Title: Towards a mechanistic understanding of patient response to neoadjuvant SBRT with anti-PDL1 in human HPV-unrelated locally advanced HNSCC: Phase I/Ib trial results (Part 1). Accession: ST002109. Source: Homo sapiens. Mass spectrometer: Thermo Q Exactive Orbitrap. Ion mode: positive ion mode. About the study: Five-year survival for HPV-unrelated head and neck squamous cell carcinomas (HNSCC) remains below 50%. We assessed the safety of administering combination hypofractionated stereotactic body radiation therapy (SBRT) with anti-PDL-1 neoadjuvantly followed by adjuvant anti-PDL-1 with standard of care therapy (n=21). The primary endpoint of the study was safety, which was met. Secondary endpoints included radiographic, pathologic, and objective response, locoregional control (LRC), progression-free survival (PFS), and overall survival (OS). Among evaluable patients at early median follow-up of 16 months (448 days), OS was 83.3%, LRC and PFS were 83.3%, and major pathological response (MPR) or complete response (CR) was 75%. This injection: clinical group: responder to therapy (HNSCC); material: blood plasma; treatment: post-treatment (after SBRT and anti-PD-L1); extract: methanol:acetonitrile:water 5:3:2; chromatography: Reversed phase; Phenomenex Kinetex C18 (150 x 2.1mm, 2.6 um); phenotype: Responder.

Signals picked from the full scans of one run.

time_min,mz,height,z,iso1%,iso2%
1.87,582.206,1.4e5,1,49,34
1.87,115.039,1.3e5,-,-,-
1.87,371.326,1.3e5,-,-,-
1.87,171.076,1.3e5,-,-,-
1.87,199.169,1.2e5,-,-,-
1.87,116.107,1.1e5,-,-,-
1.87,508.188,1.1e5,-,-,-
1.87,128.107,1.0e5,-,-,-
1.87,378.041,9.5e4,-,-,-
1.87,702.212,9.5e4,1,71,49
1.87,129.046,9.1e4,-,-,-
1.87,264.180,8.6e4,-,-,-
1.87,85.068,8.3e4,-,-,-
1.87,196.017,8.2e4,-,-,-
1.87,390.111,8.1e4,-,-,-
1.87,207.159,7.9e4,-,-,-
1.87,240.180,7.7e4,-,-,-
1.87,378.240,7.5e4,-,-,-
1.87,465.127,7.5e4,-,-,-
1.87,332.206,6.8e4,-,-,-
1.87,509.189,6.8e4,-,-,-
1.87,380.255,6.5e4,-,-,-
1.87,100.040,6.4e4,-,-,-
1.87,181.988,6.4e4,-,-,-
1.87,116.053,6.3e4,-,-,-
1.87,322.077,5.3e4,-,-,-
1.87,167.055,5.1e4,-,-,-
1.87,593.157,5.1e4,-,-,-
1.87,516.305,5.1e4,-,-,-
1.87,225.043,3.9e4,-,-,-
1.88,190.071,2.4e5,-,-,-
1.88,268.104,2.1e5,-,-,-
1.88,568.339,2.0e5,1,29,-
1.88,75.056,1.4e5,-,-,-
1.88,394.222,1.4e5,-,-,-
1.88,165.031,1.4e5,-,-,-
1.88,114.055,1.3e5,-,-,-
1.88,149.071,1.1e5,-,-,-
1.88,464.130,1.1e5,-,-,-
1.88,482.324,1.1e5,-,-,-
1.88,656.225,1.0e5,-,-,-
1.88,537.148,9.4e4,-,-,-
1.88,174.149,9.3e4,-,-,-
1.88,264.090,9.2e4,-,-,-
1.88,142.123,9.0e4,-,-,-
1.88,173.078,8.9e4,-,-,-
1.88,167.107,8.6e4,-,-,-
1.88,372.022,8.3e4,-,-,-
1.88,149.045,8.2e4,-,-,-
1.88,153.091,7.7e4,-,-,-
1.88,186.981,7.5e4,-,-,-
1.88,95.044,7.2e4,-,-,-
1.88,135.117,7.0e4,-,-,-
1.88,158.081,6.6e4,-,-,-
1.88,137.065,6.0e4,-,-,-
1.88,233.138,5.8e4,-,-,-
1.88,557.173,5.2e4,-,-,-
1.88,170.081,5.0e4,-,-,-
1.88,115.964,4.7e4,-,-,-
1.88,165.091,4.7e4,-,-,-
1.88,500.276,4.5e4,-,-,-
1.88,194.118,4.5e4,-,-,-
1.88,122.071,4.5e4,-,-,-
1.88,130.123,4.4e4,-,-,-
1.88,178.991,4.2e4,-,-,-
1.88,211.133,4.0e4,-,-,-
1.88,94.546,3.7e4,-,-,-
1.89,184.985,1.9e5,-,-,-
1.89,99.045,1.0e5,-,-,-
1.89,195.087,1.0e5,-,-,-
1.89,158.986,8.5e4,-,-,-
1.89,141.983,8.2e4,-,-,-
1.89,298.081,7.8e4,-,-,-
1.89,153.993,6.8e4,-,-,-
1.89,209.117,6.4e4,-,-,-
1.89,127.050,6.3e4,-,-,-
1.89,223.169,6.2e4,-,-,-
1.89,176.070,5.7e4,-,-,-
1.89,182.081,5.6e4,-,-,-
1.89,133.086,4.8e4,-,-,-
1.89,142.050,4.2e4,-,-,-
1.89,172.206,4.2e4,-,-,-
1.89,143.081,4.1e4,-,-,-
1.89,156.991,2.0e5,-,-,-
1.89,125.071,1.1e5,-,-,-
1.89,338.232,1.0e5,-,-,-
1.89,136.076,9.9e4,-,-,-
1.89,89.060,9.3e4,-,-,-
1.89,309.227,6.6e4,-,-,-
1.89,274.183,6.1e4,-,-,-
1.89,98.061,6.0e4,-,-,-
1.89,287.149,5.8e4,-,-,-
1.90,139.988,1.8e5,-,-,-
1.90,86.061,1.2e5,-,-,-
1.90,103.051,9.8e4,-,-,-
1.90,142.086,6.0e4,-,-,-
1.90,269.211,5.1e4,-,-,-
1.90,130.533,4.4e4,-,-,-
1.90,580.360,4.3e4,-,-,-
1.90,109.522,1.8e5,-,-,-
1.90,132.531,1.6e5,-,-,-
1.90,85.067,9.7e4,-,-,-
1.90,212.164,7.1e4,-,-,-
1.90,122.097,5.7e4,-,-,-
1.90,358.258,5.0e4,-,-,-
1.90,139.112,4.7e4,-,-,-
1.90,212.201,4.4e4,-,-,-
1.90,122.060,4.0e4,-,-,-
1.90,143.107,3.4e4,-,-,-
1.91,124.087,1.9e5,-,-,-
1.91,107.071,1.3e5,-,-,-
1.91,99.056,1.0e5,-,-,-
1.91,110.522,8.6e4,-,-,-
1.91,178.086,8.3e4,-,-,-
1.91,230.175,5.9e4,-,-,-
1.91,87.045,5.8e4,-,-,-
1.91,211.169,5.6e4,-,-,-
1.91,157.086,5.2e4,-,-,-
1.91,200.128,4.7e4,-,-,-
1.91,180.102,4.4e4,-,-,-
1.91,89.507,9.5e4,-,-,-
1.91,149.060,7.6e4,-,-,-
1.91,160.097,3.8e4,-,-,-
1.92,363.216,1.3e5,-,-,-
1.92,155.047,1.2e5,-,-,-
1.92,98.985,8.6e4,-,-,-
1.92,117.066,8.1e4,-,-,-
1.92,236.149,7.9e4,-,-,-
1.92,109.023,6.9e4,-,-,-
1.92,382.271,5.6e4,-,-,-
1.92,190.086,5.4e4,-,-,-
1.92,233.077,4.0e4,-,-,-
1.92,567.324,3.8e4,-,-,-
1.92,263.149,3.0e4,-,-,-
1.92,111.519,2.1e5,-,-,-
1.92,81.045,2.0e5,-,-,-
1.92,140.011,1.2e5,-,-,-
1.92,570.355,7.5e4,-,-,-
1.92,127.075,6.2e4,-,-,-
1.92,197.153,4.9e4,-,-,-
1.92,228.007,3.9e4,-,-,-
1.93,300.199,7.1e4,-,-,-
1.93,125.060,3.3e4,-,-,-
1.94,524.371,1.3e5,-,-,-
1.94,340.248,1.3e5,1,29,-
1.94,566.321,1.2e5,-,-,-
1.94,82.639,1.2e5,-,-,-
1.94,508.339,8.4e4,-,-,-
1.94,468.308,8.4e4,-,-,-
1.94,200.164,8.2e4,-,-,-
1.94,543.326,6.7e4,-,-,-
1.94,198.017,5.2e4,-,-,-
1.94,185.077,4.6e4,-,-,-
1.94,87.081,4.5e4,-,-,-
1.94,362.217,4.3e4,-,-,-
1.94,190.050,4.1e4,-,-,-
1.94,216.196,3.9e4,-,-,-
1.94,206.058,3.7e4,-,-,-
1.94,747.605,3.0e4,-,-,-
1.95,123.117,5.3e4,-,-,-
1.95,183.010,4.5e4,-,-,-
1.95,182.081,3.6e4,-,-,-
1.95,83.486,2.1e5,-,-,-
1.95,82.638,2.0e5,-,-,-
1.95,83.081,1.7e5,-,-,-
1.95,813.682,1.7e5,-,-,-
1.95,542.323,1.7e5,-,-,-
1.95,789.614,1.5e5,-,-,-
1.95,790.557,1.4e5,1,53,-
1.95,759.635,1.3e5,-,-,-
1.95,476.276,1.1e5,-,-,-
1.95,255.206,9.7e4,-,-,-
1.95,95.061,9.6e4,-,-,-
1.95,812.670,9.5e4,-,-,-
1.95,330.263,8.7e4,-,-,-
1.95,466.316,7.3e4,-,-,-
1.95,456.331,7.2e4,-,-,-
1.95,664.453,6.9e4,-,-,-
1.95,678.469,6.6e4,-,-,-
1.95,315.264,6.0e4,-,-,-
1.95,251.127,6.0e4,-,-,-
1.95,153.127,4.7e4,-,-,-
1.95,450.321,4.2e4,-,-,-
1.95,185.117,3.9e4,-,-,-
1.95,737.577,3.9e4,-,-,-
1.95,646.414,3.7e4,-,-,-
1.95,704.210,3.6e4,-,-,-
1.95,211.133,3.6e4,-,-,-
1.95,724.526,3.3e4,-,-,-
1.96,731.605,1.9e5,-,-,-
1.96,757.620,7.0e4,1,55,-
1.96,366.263,5.9e4,-,-,-
1.96,88.113,5.8e4,-,-,-
1.96,121.101,4.1e4,-,-,-
1.96,764.520,4.0e4,-,-,-
1.96,796.619,3.9e4,-,-,-
1.96,771.571,3.8e4,-,-,-
1.96,717.588,3.8e4,-,-,-
1.96,814.624,3.7e4,-,-,-
1.96,742.534,3.5e4,-,-,-
1.96,764.595,3.1e4,-,-,-
1.96,783.632,3.8e4,-,-,-
1.97,480.308,6.2e4,-,-,-
1.97,144.138,6.2e4,-,-,-
1.97,173.201,4.4e4,-,-,-
1.97,117.139,4.3e4,-,-,-
1.97,809.649,4.1e4,-,-,-
1.97,856.568,3.9e4,-,-,-
1.97,650.401,3.6e4,-,-,-
1.97,662.438,3.4e4,-,-,-
1.97,141.127,3.3e4,-,-,-
1.97,255.159,2.9e4,-,-,-
1.97,77.043,2.7e4,-,-,-
1.97,756.552,2.0e5,1,52,-
1.97,343.285,2.0e5,2,36,-
1.97,502.292,1.9e5,1,33,-
1.97,811.667,1.8e5,-,-,-
1.97,785.651,1.8e5,-,-,-
1.97,812.615,1.7e5,1,59,-
1.97,788.545,1.6e5,1,34,-
1.97,230.248,1.6e5,-,-,-
1.97,83.082,1.4e5,-,-,-
1.97,83.041,1.4e5,-,-,-
1.97,240.232,1.3e5,-,-,-
1.97,105.043,1.3e5,-,-,-
1.97,518.321,1.3e5,1,24,-
1.97,689.558,1.3e5,1,41,-
1.97,302.214,1.2e5,-,-,-
1.97,804.550,1.2e5,1,46,-
1.97,223.096,1.2e5,-,-,-
1.97,301.284,1.2e5,-,-,-
1.97,522.355,1.1e5,1,40,-
1.97,814.686,1.1e5,1,40,-
1.97,650.438,1.1e5,-,-,-
1.97,151.112,1.1e5,-,-,-
1.97,768.551,1.0e5,1,46,-
1.97,181.014,1.0e5,-,-,-
1.97,125.000,1.0e5,-,-,-
1.97,622.407,1.0e5,1,45,-
1.97,118.123,9.9e4,-,-,-
1.97,226.012,9.7e4,-,-,-
1.97,227.164,9.7e4,-,-,-
1.97,730.537,9.6e4,1,46,-
1.97,594.376,9.2e4,-,-,-
1.97,130.159,9.1e4,-,-,-
1.97,85.068,8.9e4,-,-,-
1.97,181.086,8.7e4,-,-,-
1.97,744.552,8.7e4,1,67,-
1.97,169.122,8.1e4,-,-,-
1.97,214.180,8.0e4,-,-,-
1.97,226.216,8.0e4,-,-,-
1.97,227.200,7.7e4,-,-,-
1.97,132.035,7.6e4,-,-,-
1.97,209.153,7.4e4,-,-,-
1.97,816.573,7.3e4,1,50,-
1.97,706.537,7.2e4,1,57,-
1.97,133.101,7.1e4,-,-,-
1.97,150.128,7.1e4,-,-,-
1.97,103.131,7.0e4,-,-,-
1.97,297.242,6.7e4,-,-,-
1.97,171.138,6.3e4,-,-,-
1.97,145.170,6.1e4,-,-,-
1.97,787.662,5.9e4,-,-,-
1.97,725.555,5.9e4,-,-,-
1.97,608.391,5.5e4,-,-,-
1.97,290.268,5.3e4,-,-,-
1.97,195.138,5.2e4,-,-,-
1.97,673.526,5.1e4,-,-,-
1.97,824.562,5.0e4,-,-,-
1.97,386.289,5.0e4,-,-,-
1.97,770.565,4.9e4,-,-,-
1.97,89.069,4.9e4,-,-,-
1.97,754.535,4.6e4,-,-,-
1.97,636.422,4.5e4,-,-,-
1.97,247.096,4.4e4,-,-,-
1.97,750.541,4.4e4,-,-,-
1.97,279.231,4.1e4,-,-,-
1.97,718.464,4.0e4,-,-,-
1.97,830.554,4.0e4,-,-,-
1.97,269.138,3.8e4,-,-,-
1.97,828.536,3.7e4,-,-,-
1.97,199.133,3.6e4,-,-,-
1.97,678.432,3.5e4,-,-,-
1.97,832.575,3.4e4,-,-,-
1.97,122.071,3.3e4,-,-,-
1.97,160.097,3.1e4,-,-,-
1.97,83.086,2.9e4,-,-,-
1.98,277.128,1.1e5,-,-,-
1.98,800.577,4.9e4,-,-,-
1.98,799.666,3.7e4,-,-,-
1.99,83.487,1.2e5,-,-,-
1.99,136.076,5.5e4,-,-,-
2.00,322.185,7.5e4,-,-,-
2.00,329.269,4.2e4,-,-,-
2.00,356.279,1.5e5,-,-,-
2.00,345.282,7.3e4,-,-,-
2.00,583.254,7.1e4,-,-,-
2.00,331.247,4.7e4,-,-,-
2.00,448.305,3.7e4,-,-,-
2.00,313.237,3.3e4,-,-,-
2.00,794.565,3.2e4,-,-,-
2.00,242.284,3.2e4,-,-,-
2.00,183.149,2.3e4,-,-,-
2.01,136.021,2.4e4,-,-,-
2.01,322.258,2.2e4,-,-,-
2.01,814.557,1.9e4,-,-,-
2.02,146.980,1.7e5,-,-,-
2.02,254.247,1.2e5,1,18,-
2.02,82.639,1.1e5,-,-,-
2.02,163.075,7.2e4,-,-,-
2.02,295.226,6.9e4,-,-,-
2.02,217.104,5.9e4,-,-,-
2.02,163.112,5.3e4,-,-,-
2.02,239.127,4.1e4,-,-,-
2.02,122.060,3.3e4,-,-,-
2.02,190.050,3.2e4,-,-,-
2.02,87.045,3.1e4,-,-,-
2.02,423.288,2.8e4,-,-,-
2.02,239.164,2.6e4,-,-,-
2.02,225.185,2.6e4,-,-,-
2.02,752.557,2.5e4,-,-,-
2.02,651.441,2.5e4,-,-,-
2.02,508.188,2.3e4,-,-,-
2.02,149.132,2.0e4,-,-,-
2.02,134.117,1.8e4,-,-,-
2.03,146.117,7.1e4,-,-,-
2.03,342.277,4.3e4,-,-,-
2.03,273.253,4.0e4,-,-,-
2.03,214.253,3.2e4,-,-,-
2.03,167.106,2.8e4,-,-,-
2.03,338.341,2.7e4,-,-,-
2.03,229.180,2.6e4,-,-,-
2.03,758.623,2.4e4,-,-,-
2.03,224.011,2.2e4,-,-,-
2.03,790.619,2.1e4,-,-,-
2.03,747.604,2.0e4,-,-,-
2.03,766.535,1.5e4,-,-,-
2.03,146.060,1.5e4,-,-,-
2.03,193.158,3.3e4,-,-,-
2.03,250.177,2.0e4,-,-,-
2.03,369.293,1.9e4,-,-,-
2.04,191.164,1.2e5,-,-,-
2.04,304.299,1.5e4,-,-,-
2.04,454.292,1.4e5,-,-,-
2.04,83.041,6.4e4,-,-,-
2.04,85.068,5.0e4,-,-,-
2.04,358.294,3.5e4,-,-,-
2.04,330.245,3.5e4,-,-,-
2.04,394.294,2.6e4,-,-,-
2.04,115.112,2.5e4,-,-,-
2.04,167.085,2.5e4,-,-,-
2.04,479.295,2.3e4,-,-,-
2.04,740.520,1.8e4,-,-,-
2.04,156.138,1.6e4,-,-,-
2.04,277.201,1.4e4,-,-,-
2.05,432.310,1.1e5,1,38,-
2.05,83.082,8.6e4,-,-,-
2.05,233.110,3.9e4,-,-,-
2.05,467.347,3.3e4,-,-,-
2.05,153.066,1.4e4,-,-,-
2.05,391.284,1.3e4,-,-,-
2.06,450.321,1.7e5,-,-,-
2.06,109.065,3.9e4,-,-,-
2.06,414.299,3.9e4,-,-,-
2.06,195.174,3.7e4,-,-,-
2.06,105.111,3.5e4,-,-,-
2.06,281.165,2.2e4,-,-,-
2.06,483.327,2.0e4,-,-,-
2.06,526.264,1.9e4,-,-,-
2.06,158.081,1.8e4,-,-,-
2.06,213.983,1.5e4,-,-,-
2.06,271.242,1.5e4,-,-,-
2.06,115.070,1.2e4,-,-,-
2.06,192.138,4.8e4,-,-,-
2.06,129.139,2.2e4,-,-,-
2.06,775.566,1.6e4,-,-,-
2.06,153.138,1.5e4,-,-,-
2.07,251.127,1.3e5,1,18,-
2.07,269.258,1.1e5,1,12,-
2.07,478.292,8.4e4,-,-,-
2.07,209.117,5.0e4,-,-,-
2.07,593.332,3.7e4,-,-,-
2.07,108.081,3.2e4,-,-,-
2.07,255.206,1.7e4,-,-,-
2.07,472.303,1.3e4,-,-,-
2.07,253.216,1.2e4,-,-,-
2.08,482.323,9.0e4,-,-,-
2.08,268.263,8.9e4,-,-,-
2.08,451.324,6.0e4,-,-,-
2.08,302.305,5.6e4,-,-,-
2.08,225.196,4.7e4,-,-,-
2.08,156.042,4.4e4,-,-,-
2.08,274.201,2.0e4,-,-,-
2.08,519.325,1.5e4,-,-,-
2.08,112.896,1.4e4,-,-,-
2.08,127.075,1.4e4,-,-,-
2.08,716.521,1.3e4,-,-,-
2.08,194.154,1.3e4,-,-,-
2.09,327.007,4.9e4,-,-,-
2.09,329.004,4.8e4,-,-,-
